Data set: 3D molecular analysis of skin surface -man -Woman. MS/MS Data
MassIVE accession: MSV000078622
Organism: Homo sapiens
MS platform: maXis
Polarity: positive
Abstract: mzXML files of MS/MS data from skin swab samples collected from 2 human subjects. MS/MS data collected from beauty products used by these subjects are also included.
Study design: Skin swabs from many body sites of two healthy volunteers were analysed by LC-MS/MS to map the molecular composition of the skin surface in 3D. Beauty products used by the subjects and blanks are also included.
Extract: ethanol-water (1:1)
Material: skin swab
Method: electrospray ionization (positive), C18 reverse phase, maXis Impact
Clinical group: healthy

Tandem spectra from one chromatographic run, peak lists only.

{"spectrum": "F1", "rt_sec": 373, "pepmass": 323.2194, "msms": [[115.053,20],[121.101,16],[161.063,17],[187.132,17],[209.187,14],[236.033,14],[238.145,19],[257.143,17],[267.265,17],[281.119,18],[285.278,15],[296.219,15],[305.249,17],[323.217,100]]}

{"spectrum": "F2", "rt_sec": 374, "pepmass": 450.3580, "msms": [[119.092,50],[164.073,56],[265.141,55],[269.198,54],[277.099,53],[308.155,55],[317.142,47],[322.663,48],[336.147,51],[365.140,53],[371.184,44],[402.183,57],[410.139,51],[450.356,100]]}

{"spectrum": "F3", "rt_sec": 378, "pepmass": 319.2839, "msms": [[76.110,63],[97.064,95],[115.053,82],[151.096,85],[160.132,63],[169.092,67],[191.147,58],[209.063,100],[218.193,30],[252.264,73],[274.191,52],[290.021,85],[317.128,88],[317.214,90]]}

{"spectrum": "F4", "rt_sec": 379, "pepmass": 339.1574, "msms": [[105.032,9],[119.082,8],[142.937,9],[156.133,8],[192.990,10],[274.194,13],[279.240,9],[281.245,8],[285.218,9],[301.224,10],[312.671,7],[313.224,12],[337.107,8],[339.157,100]]}

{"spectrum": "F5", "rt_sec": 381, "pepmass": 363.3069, "msms": [[105.064,39],[125.020,41],[158.906,46],[194.991,49],[195.118,100],[265.891,41],[285.241,44],[285.702,40],[312.143,48],[319.269,44],[320.329,52],[321.242,44],[361.234,53],[363.306,74]]}

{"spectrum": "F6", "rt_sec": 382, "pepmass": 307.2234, "msms": [[107.087,23],[117.051,23],[144.068,24],[147.079,20],[165.089,22],[165.127,18],[205.105,21],[223.160,19],[249.141,17],[291.113,17],[305.147,20],[305.206,41],[305.282,21],[307.223,100]]}

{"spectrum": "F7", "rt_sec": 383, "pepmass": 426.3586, "msms": [[135.006,8],[211.241,9],[214.062,8],[217.072,7],[250.201,13],[266.180,8],[309.277,21],[324.324,7],[329.163,8],[367.283,7],[393.305,8],[408.340,11],[410.857,11],[426.357,100]]}

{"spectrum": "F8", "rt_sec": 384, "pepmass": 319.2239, "msms": [[103.856,7],[146.103,7],[164.073,10],[200.037,8],[239.130,8],[257.143,4],[282.131,9],[288.298,6],[301.221,7],[303.172,6],[316.327,4],[317.135,8],[317.209,35],[319.225,100]]}

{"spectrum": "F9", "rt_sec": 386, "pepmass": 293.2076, "msms": [[133.061,26],[135.112,17],[149.133,20],[151.150,25],[160.132,18],[161.131,23],[179.104,17],[194.109,27],[201.111,26],[230.991,20],[231.224,25],[277.201,20],[291.117,18],[293.207,100]]}

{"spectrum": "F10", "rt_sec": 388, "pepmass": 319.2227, "msms": [[105.068,27],[117.068,23],[188.958,33],[191.106,25],[199.039,21],[278.107,22],[286.217,27],[289.140,30],[299.196,28],[301.213,25],[303.220,26],[317.131,22],[317.205,50],[319.223,100]]}

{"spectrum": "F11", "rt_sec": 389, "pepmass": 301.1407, "msms": [[124.123,24],[138.134,32],[149.133,28],[194.189,30],[195.175,20],[223.214,22],[225.218,25],[237.147,21],[247.235,27],[258.133,38],[269.051,24],[282.067,29],[286.244,37],[301.137,100]]}

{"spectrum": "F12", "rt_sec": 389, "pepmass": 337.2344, "msms": [[135.080,20],[173.135,15],[179.101,18],[260.919,15],[268.147,17],[273.186,11],[291.201,18],[296.287,15],[303.230,17],[319.219,23],[330.352,14],[335.185,16],[335.224,14],[337.237,100]]}

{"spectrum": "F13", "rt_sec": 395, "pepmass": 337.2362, "msms": [[98.971,38],[109.103,43],[112.113,39],[115.052,39],[158.948,39],[165.990,49],[166.072,38],[241.127,38],[265.199,40],[289.167,38],[314.136,48],[335.202,43],[335.231,39],[337.237,100]]}

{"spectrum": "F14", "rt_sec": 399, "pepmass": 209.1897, "msms": [[109.103,77],[121.097,86],[125.988,100],[149.023,61],[151.108,70],[162.054,44],[165.081,26],[169.187,84],[175.152,70],[178.109,81],[186.110,82],[191.178,74],[209.186,67]]}

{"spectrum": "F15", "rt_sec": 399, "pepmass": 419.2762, "msms": [[124.083,10],[179.080,8],[183.038,7],[274.342,8],[278.213,9],[300.109,10],[320.204,8],[374.200,8],[393.085,7],[397.192,7],[416.378,7],[417.246,13],[417.385,9],[419.276,100]]}

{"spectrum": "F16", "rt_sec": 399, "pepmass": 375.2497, "msms": [[142.990,16],[143.109,19],[174.026,15],[195.122,14],[213.131,15],[253.143,29],[259.212,20],[265.156,14],[277.211,15],[284.230,14],[293.164,16],[319.685,15],[373.275,19],[375.245,100]]}

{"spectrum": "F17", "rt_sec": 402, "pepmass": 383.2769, "msms": [[223.137,14],[224.137,12],[226.757,11],[233.064,13],[271.164,11],[321.240,18],[322.106,11],[324.184,13],[325.178,11],[341.211,11],[342.161,11],[350.774,15],[381.261,32],[383.277,100]]}

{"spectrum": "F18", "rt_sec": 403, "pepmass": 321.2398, "msms": [[109.107,16],[111.022,16],[113.090,17],[160.132,15],[166.095,16],[190.174,15],[255.209,14],[264.739,18],[265.148,14],[265.258,16],[282.214,16],[319.155,15],[319.224,39],[321.240,100]]}

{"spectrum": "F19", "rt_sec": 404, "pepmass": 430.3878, "msms": [[178.128,4],[191.949,4],[311.296,25],[312.297,5],[313.030,4],[325.321,4],[357.008,4],[367.184,4],[370.318,3],[370.720,3],[427.400,5],[428.373,72],[428.448,4],[430.389,100]]}

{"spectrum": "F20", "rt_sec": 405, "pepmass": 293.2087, "msms": [[95.078,9],[113.894,8],[115.917,10],[119.014,9],[133.100,10],[150.131,9],[160.133,29],[161.138,9],[211.044,8],[233.904,9],[263.162,13],[291.164,8],[291.242,8],[293.210,100]]}

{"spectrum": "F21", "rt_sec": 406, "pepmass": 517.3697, "msms": [[102.062,3],[177.114,3],[215.106,4],[215.959,4],[251.086,3],[254.155,4],[255.244,3],[283.265,3],[285.191,4],[351.235,4],[381.170,3],[388.914,4],[514.350,3],[517.371,100]]}

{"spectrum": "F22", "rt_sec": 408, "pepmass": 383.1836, "msms": [[142.936,4],[183.022,4],[215.196,4],[227.120,5],[265.005,5],[289.171,5],[312.189,4],[321.239,6],[336.234,4],[341.229,7],[351.278,4],[366.124,4],[381.294,4],[383.183,100]]}

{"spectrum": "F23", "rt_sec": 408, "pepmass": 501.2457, "msms": [[104.107,10],[136.111,10],[142.942,10],[192.197,10],[207.105,8],[395.175,13],[421.359,12],[425.332,9],[490.313,10],[497.813,11],[498.321,10],[499.377,12],[499.409,20],[501.247,100]]}

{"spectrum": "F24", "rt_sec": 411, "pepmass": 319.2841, "msms": [[117.094,18],[123.114,28],[131.012,20],[133.089,33],[151.096,33],[169.190,22],[170.193,19],[226.036,19],[277.079,28],[281.162,23],[303.223,20],[317.082,25],[317.117,27],[317.214,100]]}

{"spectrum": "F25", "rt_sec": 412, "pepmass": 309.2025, "msms": [[153.094,7],[167.857,7],[207.102,15],[234.202,21],[235.205,18],[262.949,15],[307.149,21],[307.184,16],[309.206,100]]}

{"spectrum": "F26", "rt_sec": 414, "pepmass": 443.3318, "msms": [[133.095,11],[167.149,9],[173.080,10],[221.149,10],[253.876,9],[265.170,11],[269.084,10],[281.192,11],[303.113,9],[309.177,10],[383.177,16],[441.309,15],[441.381,16],[443.335,100]]}

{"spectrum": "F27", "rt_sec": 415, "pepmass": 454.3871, "msms": [[98.991,12],[109.096,11],[159.106,11],[225.967,12],[283.161,15],[287.201,12],[294.276,13],[296.256,12],[340.253,12],[352.222,18],[396.442,13],[413.290,12],[436.365,14],[454.390,100]]}

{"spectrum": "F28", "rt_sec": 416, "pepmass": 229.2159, "msms": [[105.033,21],[109.121,21],[112.024,24],[131.108,25],[139.109,38],[145.123,22],[149.014,27],[178.109,41],[191.177,33],[193.197,21],[209.089,21],[209.183,25],[227.152,21],[229.217,100]]}

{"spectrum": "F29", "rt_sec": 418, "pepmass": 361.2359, "msms": [[104.944,9],[229.212,12],[251.039,10],[279.156,12],[315.192,12],[321.067,10],[339.145,9],[340.358,11],[341.234,10],[341.977,11],[358.227,11],[359.228,20],[359.260,9],[361.233,100]]}

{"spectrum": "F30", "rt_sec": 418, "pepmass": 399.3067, "msms": [[124.143,6],[166.087,8],[212.130,6],[249.154,7],[259.151,7],[261.189,8],[296.302,7],[297.174,11],[307.121,6],[319.688,6],[339.120,6],[341.201,7],[397.290,22],[399.310,100]]}

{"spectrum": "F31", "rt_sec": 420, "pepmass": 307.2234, "msms": [[93.069,14],[120.980,13],[130.996,13],[158.114,13],[165.094,13],[189.168,12],[197.089,17],[251.184,13],[258.232,15],[283.174,14],[289.187,17],[289.248,12],[305.161,25],[307.225,100]]}

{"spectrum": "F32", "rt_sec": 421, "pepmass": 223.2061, "msms": [[81.890,18],[84.088,19],[89.946,14],[95.084,21],[125.096,27],[135.115,24],[149.128,22],[162.138,36],[163.146,16],[205.194,27],[206.197,18],[212.118,19],[221.193,19],[223.207,100]]}

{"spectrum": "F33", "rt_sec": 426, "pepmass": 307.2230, "msms": [[121.097,27],[131.162,25],[170.097,29],[172.860,22],[186.134,19],[217.192,24],[221.187,20],[235.193,20],[236.161,29],[269.182,21],[305.155,49],[305.186,39],[305.246,26],[307.225,100]]}

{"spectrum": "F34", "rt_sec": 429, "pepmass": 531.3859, "msms": [[117.077,3],[248.237,3],[253.184,4],[283.265,5],[284.126,3],[313.212,5],[363.254,4],[366.211,4],[385.721,3],[403.277,5],[416.706,4],[471.231,3],[529.352,3],[531.386,100]]}

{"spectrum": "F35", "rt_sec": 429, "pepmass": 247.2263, "msms": [[109.100,17],[119.079,16],[121.029,25],[144.010,26],[173.161,15],[185.128,22],[193.114,24],[194.117,21],[211.241,19],[220.150,17],[223.139,22],[229.216,100],[230.221,21],[245.095,16]]}

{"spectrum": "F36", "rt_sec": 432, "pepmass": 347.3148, "msms": [[107.069,36],[127.150,49],[133.079,45],[135.001,41],[151.101,51],[151.123,46],[177.014,43],[225.076,40],[279.127,52],[283.124,33],[285.184,43],[327.306,40],[333.297,100],[345.238,38]]}

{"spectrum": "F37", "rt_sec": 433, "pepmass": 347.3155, "msms": [[107.069,55],[135.117,78],[151.098,90],[165.086,53],[183.175,75],[189.990,64],[219.047,84],[229.158,55],[279.186,57],[289.211,56],[305.240,57],[326.172,83],[333.306,53],[345.243,100]]}

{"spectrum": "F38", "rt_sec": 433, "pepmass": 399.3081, "msms": [[187.156,6],[221.099,5],[240.099,5],[260.023,5],[298.051,5],[308.168,4],[327.147,4],[336.154,5],[342.308,5],[357.211,4],[370.666,4],[383.290,5],[397.314,6],[399.309,100]]}

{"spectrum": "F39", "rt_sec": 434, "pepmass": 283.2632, "msms": [[123.113,53],[129.085,46],[137.133,47],[149.130,50],[165.165,52],[219.205,47],[223.107,45],[237.222,87],[252.036,51],[257.248,48],[259.128,45],[261.241,50],[281.138,100],[281.168,59]]}

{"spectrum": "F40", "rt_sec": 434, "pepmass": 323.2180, "msms": [[130.138,34],[169.164,38],[171.148,31],[197.212,24],[200.147,31],[201.023,31],[256.119,33],[263.200,20],[267.268,33],[283.265,31],[288.281,36],[295.226,23],[321.243,27],[323.215,100]]}

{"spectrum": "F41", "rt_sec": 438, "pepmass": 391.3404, "msms": [[97.064,40],[133.082,51],[145.099,48],[177.116,100],[195.124,47],[211.169,46],[289.258,50],[321.241,35],[336.325,48],[337.216,40],[353.276,35],[371.305,45],[389.086,36],[389.270,36]]}

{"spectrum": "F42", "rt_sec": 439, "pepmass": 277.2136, "msms": [[103.050,4],[127.844,6],[163.881,12],[195.144,13],[213.913,13],[214.901,14],[236.066,12],[238.037,11],[253.074,1],[254.069,10],[263.950,6],[275.193,8],[277.211,100]]}

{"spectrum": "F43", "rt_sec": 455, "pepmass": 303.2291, "msms": [[107.081,32],[131.080,25],[160.129,27],[197.039,23],[201.032,19],[217.121,34],[220.220,23],[237.218,26],[252.150,34],[283.124,22],[299.179,32],[301.058,23],[301.128,29],[303.231,100]]}

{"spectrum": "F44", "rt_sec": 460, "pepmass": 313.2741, "msms": [[110.841,47],[135.003,39],[149.057,40],[189.161,41],[199.171,43],[205.196,42],[227.207,41],[233.219,42],[249.221,77],[267.271,46],[268.232,40],[270.250,43],[307.222,52],[311.163,100]]}

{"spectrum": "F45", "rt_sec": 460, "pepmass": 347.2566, "msms": [[109.138,3],[141.132,3],[177.159,2],[191.183,3],[211.131,3],[270.741,3],[272.319,3],[276.251,2],[306.225,2],[337.710,3],[345.077,5],[345.182,2],[345.239,15],[347.257,100]]}

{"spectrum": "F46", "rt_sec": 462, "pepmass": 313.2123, "msms": [[99.065,34],[118.072,31],[127.109,33],[133.111,32],[161.095,39],[167.159,31],[177.059,31],[231.207,42],[234.229,29],[251.235,43],[297.282,34],[311.191,31],[311.279,41],[313.214,100]]}

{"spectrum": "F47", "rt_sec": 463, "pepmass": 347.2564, "msms": [[109.094,3],[166.077,3],[180.043,5],[181.029,4],[184.006,3],[184.911,4],[197.045,4],[262.255,3],[314.253,3],[325.195,3],[337.988,3],[345.163,3],[345.238,5],[347.256,100]]}

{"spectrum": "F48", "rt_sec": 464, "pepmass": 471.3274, "msms": [[135.001,20],[147.047,20],[149.123,26],[173.080,21],[223.089,28],[316.210,20],[343.174,20],[364.321,21],[468.962,24],[469.241,20],[469.331,19],[469.365,33],[469.461,17],[471.328,100]]}

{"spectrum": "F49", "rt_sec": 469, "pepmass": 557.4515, "msms": [[102.056,3],[245.080,3],[254.133,3],[299.272,3],[301.211,100],[302.214,23],[302.244,3],[336.256,3],[414.844,3],[435.896,3],[465.420,3],[490.225,3],[554.380,3],[555.442,3]]}

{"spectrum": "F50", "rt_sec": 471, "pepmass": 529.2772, "msms": [[133.983,12],[159.109,11],[166.054,10],[181.088,12],[182.083,10],[191.180,10],[252.084,12],[263.158,12],[353.246,11],[435.127,11],[447.120,10],[461.209,11],[470.082,11],[529.279,100]]}

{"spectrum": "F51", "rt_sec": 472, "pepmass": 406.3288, "msms": [[135.001,9],[156.061,10],[272.069,9],[321.213,7],[332.214,8],[347.253,6],[360.322,25],[361.326,8],[362.269,11],[403.755,10],[404.243,6],[404.319,8],[404.359,10],[406.328,100]]}

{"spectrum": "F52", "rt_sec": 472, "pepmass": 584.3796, "msms": [[329.249,14],[427.374,18],[517.369,16],[520.956,21],[536.843,16],[539.400,15],[540.351,20],[548.349,19],[558.015,18],[572.870,21],[581.047,27],[581.933,17],[582.408,17],[584.383,100]]}

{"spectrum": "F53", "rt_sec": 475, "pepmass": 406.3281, "msms": [[169.895,11],[195.122,12],[196.129,9],[214.166,10],[220.167,9],[266.172,10],[273.005,11],[286.065,11],[321.202,8],[333.190,10],[360.322,29],[389.310,9],[391.323,9],[406.328,100]]}

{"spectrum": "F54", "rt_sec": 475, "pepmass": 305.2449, "msms": [[121.099,46],[135.117,46],[136.050,54],[163.107,59],[163.917,41],[235.125,49],[265.151,34],[289.140,22],[303.133,100],[305.243,51]]}

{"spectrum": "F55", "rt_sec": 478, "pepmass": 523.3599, "msms": [[129.986,17],[185.193,16],[225.085,19],[227.144,16],[229.059,16],[275.160,15],[354.279,16],[387.318,16],[453.192,13],[453.853,19],[471.204,14],[521.334,29],[521.415,16],[523.356,100]]}

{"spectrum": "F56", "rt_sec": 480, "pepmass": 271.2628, "msms": [[97.105,67],[101.063,67],[110.007,75],[136.004,67],[149.941,59],[171.135,59],[189.999,64],[191.183,61],[192.998,58],[195.175,55],[198.116,57],[198.977,72],[235.239,63],[271.261,100]]}

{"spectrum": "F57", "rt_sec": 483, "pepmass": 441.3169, "msms": [[134.996,18],[191.194,15],[234.083,19],[276.701,16],[283.198,19],[313.125,16],[327.219,15],[374.215,14],[381.302,15],[385.386,14],[402.281,14],[423.245,14],[439.322,19],[441.317,100]]}

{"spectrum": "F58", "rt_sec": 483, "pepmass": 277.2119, "msms": [[111.118,85],[149.014,100],[163.072,79],[243.025,72],[261.128,64],[275.097,91]]}

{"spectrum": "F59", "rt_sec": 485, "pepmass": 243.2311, "msms": [[95.082,12],[103.078,14],[135.110,10],[161.106,20],[161.968,9],[177.093,13],[177.172,17],[215.094,15],[215.200,100],[215.240,19],[216.199,50],[224.193,3],[233.207,13],[243.232,31]]}

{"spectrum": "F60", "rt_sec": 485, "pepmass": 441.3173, "msms": [[113.057,25],[163.069,27],[196.107,25],[302.271,25],[337.929,25],[340.723,24],[364.272,27],[379.318,22],[401.259,29],[403.827,23],[413.373,22],[439.303,26],[439.327,23],[441.322,100]]}

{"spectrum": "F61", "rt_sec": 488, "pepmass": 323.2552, "msms": [[107.083,80],[135.001,89],[145.082,41],[159.111,67],[163.148,100],[209.037,74],[275.147,70],[275.200,96],[279.010,83],[285.278,78],[291.164,70],[321.134,76],[321.163,87],[321.238,61]]}

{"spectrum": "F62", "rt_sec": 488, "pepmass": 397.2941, "msms": [[157.082,22],[161.123,12],[175.028,37],[189.015,8],[202.074,28],[246.069,35],[255.215,33],[270.981,34],[304.920,39],[323.213,46],[334.193,16],[380.315,20],[395.238,20],[397.293,100]]}

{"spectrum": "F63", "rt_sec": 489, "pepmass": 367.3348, "msms": [[93.890,68],[131.085,55],[154.964,62],[182.188,60],[200.998,77],[201.162,62],[273.255,72],[291.164,58],[299.272,100],[301.210,62],[344.673,62],[364.131,63],[365.131,68],[367.332,58]]}

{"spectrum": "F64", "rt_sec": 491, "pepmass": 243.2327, "msms": [[100.139,22],[127.840,19],[129.058,18],[158.056,17],[158.958,20],[195.170,10],[197.187,19],[215.201,100],[216.199,16],[227.237,8],[233.210,24],[241.062,14],[241.165,23],[243.232,42]]}

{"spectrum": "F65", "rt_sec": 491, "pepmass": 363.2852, "msms": [[149.021,36],[161.154,33],[206.984,31],[220.209,36],[223.000,26],[224.017,30],[226.955,45],[252.248,32],[273.206,46],[323.249,37],[338.295,31],[361.220,28],[361.319,27],[363.284,100]]}

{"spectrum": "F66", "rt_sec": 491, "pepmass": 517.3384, "msms": [[191.177,76],[259.112,51],[263.126,47],[381.296,84],[409.188,56],[413.252,29],[449.112,60],[450.979,67],[488.327,63],[514.399,47],[515.284,64],[515.352,81],[515.385,100],[515.813,51]]}

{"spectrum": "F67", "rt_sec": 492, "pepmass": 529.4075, "msms": [[213.125,7],[220.844,7],[255.066,6],[296.164,8],[317.131,6],[328.841,6],[335.253,6],[391.209,6],[434.749,7],[513.037,6],[525.823,8],[526.819,7],[527.367,8],[529.406,100]]}

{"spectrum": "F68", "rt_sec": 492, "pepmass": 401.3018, "msms": [[96.078,5],[107.007,14],[165.990,7],[240.188,11],[243.851,7],[296.291,10],[323.339,12],[330.368,1],[335.891,13],[350.409,4],[399.297,13],[399.324,10],[399.396,6],[401.302,100]]}

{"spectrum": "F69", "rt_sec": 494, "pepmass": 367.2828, "msms": [[183.159,37],[231.096,16],[245.102,30],[272.168,39],[280.128,18],[325.235,32],[333.368,25],[349.292,32],[364.914,24],[365.130,24],[365.196,40],[365.352,40],[365.378,33],[367.283,100]]}

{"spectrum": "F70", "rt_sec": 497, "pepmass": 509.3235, "msms": [[199.126,12],[209.123,11],[312.213,12],[373.238,12],[399.185,11],[410.199,11],[418.248,18],[464.291,11],[501.998,15],[502.323,17],[506.344,20],[507.313,40],[507.342,22],[509.321,100]]}

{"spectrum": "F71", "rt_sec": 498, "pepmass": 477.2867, "msms": [[146.040,25],[175.028,25],[226.955,23],[288.920,23],[309.221,28],[365.066,25],[397.332,100],[397.414,23],[398.331,26],[399.336,30],[408.206,23],[419.249,32],[442.657,25],[475.283,24]]}

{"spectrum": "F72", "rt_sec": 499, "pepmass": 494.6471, "msms": [[76.893,66],[135.007,81],[175.089,72],[270.977,76],[287.160,100],[294.280,72],[309.126,90],[324.205,78],[401.252,76],[403.235,93],[425.721,67],[449.737,74],[487.663,69],[492.253,69]]}

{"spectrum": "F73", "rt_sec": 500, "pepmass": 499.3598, "msms": [[93.073,22],[133.100,18],[217.265,17],[223.136,20],[328.224,19],[338.918,18],[340.179,16],[358.947,16],[395.294,18],[458.405,15],[496.329,20],[496.839,18],[497.364,36],[499.358,100]]}

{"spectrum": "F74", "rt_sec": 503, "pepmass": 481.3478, "msms": [[114.976,11],[136.004,15],[155.110,12],[202.967,10],[258.971,17],[287.957,12],[323.274,12],[395.238,17],[402.460,13],[441.331,11],[478.238,13],[478.390,15],[479.249,14],[481.355,100]]}

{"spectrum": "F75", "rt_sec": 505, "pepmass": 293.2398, "msms": [[135.900,12],[138.851,14],[160.131,100],[161.123,9],[177.162,11],[220.179,17],[226.760,11],[273.209,9],[276.231,7],[280.191,14],[291.155,19]]}

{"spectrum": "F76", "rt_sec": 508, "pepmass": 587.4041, "msms": [[381.282,21],[462.253,22],[523.895,23],[543.374,26],[554.367,36],[554.878,35],[572.327,21],[577.433,22],[584.370,100],[584.870,67],[585.311,24],[585.368,66],[585.448,22],[585.868,38]]}

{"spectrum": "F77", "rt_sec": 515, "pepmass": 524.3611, "msms": [[77.047,18],[142.940,20],[287.184,16],[436.203,16],[487.857,24],[488.336,56],[488.828,30],[489.329,17],[521.088,18],[521.147,16],[521.256,15],[522.324,20],[522.385,27],[524.359,100]]}

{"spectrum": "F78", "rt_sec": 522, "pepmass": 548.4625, "msms": [[135.005,15],[177.170,13],[331.177,14],[332.225,18],[379.458,16],[478.029,13],[493.191,13],[501.865,13],[504.262,13],[533.386,16],[544.284,13],[545.392,19],[546.617,15],[548.461,100]]}

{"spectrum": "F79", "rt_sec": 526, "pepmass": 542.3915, "msms": [[115.112,56],[214.157,62],[271.258,100],[272.703,60],[290.035,57],[331.123,73],[338.032,63],[406.942,85],[417.280,69],[474.941,64],[509.815,58],[531.907,60],[539.320,74],[542.387,56]]}

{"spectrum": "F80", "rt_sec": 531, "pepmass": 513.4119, "msms": [[180.984,6],[286.092,5],[313.872,5],[327.212,5],[375.861,6],[381.313,8],[423.302,5],[423.355,6],[438.175,5],[477.294,6],[510.848,5],[511.311,6],[511.347,5],[513.410,100]]}

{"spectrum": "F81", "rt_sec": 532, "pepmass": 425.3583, "msms": [[135.006,7],[144.125,6],[177.117,6],[203.179,5],[210.126,7],[272.979,5],[329.802,6],[343.071,5],[347.012,6],[367.130,5],[383.403,5],[384.186,5],[423.295,11],[425.361,100]]}

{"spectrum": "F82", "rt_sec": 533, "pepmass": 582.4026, "msms": [[135.007,24],[229.140,14],[243.099,21],[310.023,20],[381.287,16],[418.908,15],[441.260,24],[482.355,16],[517.310,18],[534.889,16],[579.458,18],[580.366,29],[580.867,20],[582.405,100]]}

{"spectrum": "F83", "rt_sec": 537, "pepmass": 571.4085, "msms": [[173.153,26],[249.125,27],[265.258,30],[272.190,32],[301.220,28],[309.987,26],[330.228,45],[388.282,30],[409.289,27],[437.230,41],[548.507,30],[569.312,100],[569.364,53],[569.868,28]]}

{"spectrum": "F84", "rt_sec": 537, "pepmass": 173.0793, "msms": [[172.091,12],[172.136,6],[172.951,12],[173.079,100],[173.114,9],[173.145,2]]}

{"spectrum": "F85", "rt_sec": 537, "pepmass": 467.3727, "msms": [[134.996,31],[176.006,25],[241.903,31],[322.730,34],[381.336,26],[398.140,31],[427.217,36],[439.297,29],[464.793,34],[465.162,33],[465.177,29],[465.315,34],[465.372,48],[467.368,100]]}

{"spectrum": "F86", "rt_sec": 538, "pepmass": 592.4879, "msms": [[149.181,59],[173.074,50],[218.920,62],[299.158,60],[335.927,51],[389.117,60],[421.171,49],[529.819,81],[579.285,61],[580.028,55],[589.404,60],[590.387,100],[590.440,65],[592.486,70]]}

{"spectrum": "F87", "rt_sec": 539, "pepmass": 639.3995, "msms": [[135.006,33],[247.016,25],[327.107,21],[444.980,24],[473.246,26],[499.313,25],[614.401,24],[620.598,27],[623.388,31],[635.938,29],[637.388,31],[637.525,21],[637.771,27],[639.407,100]]}

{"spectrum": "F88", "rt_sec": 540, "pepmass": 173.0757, "msms": [[130.034,9],[134.978,9],[141.005,10],[143.838,1],[146.098,9],[152.130,1],[158.084,8],[166.003,8],[171.090,10],[173.078,100]]}

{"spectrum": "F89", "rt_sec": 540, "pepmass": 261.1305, "msms": [[130.082,10],[134.996,12],[137.912,5],[148.827,4],[259.079,11],[259.109,9],[261.131,100]]}

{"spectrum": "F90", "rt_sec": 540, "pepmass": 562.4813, "msms": [[134.913,24],[135.003,23],[255.235,27],[336.720,25],[347.205,25],[358.272,27],[419.111,25],[516.337,26],[559.384,38],[559.893,24],[560.123,27],[560.391,26],[560.886,25],[562.475,100]]}

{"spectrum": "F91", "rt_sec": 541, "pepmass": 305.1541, "msms": [[87.078,15],[186.123,8],[198.108,11],[245.118,11],[291.066,10],[303.116,19],[305.156,100]]}
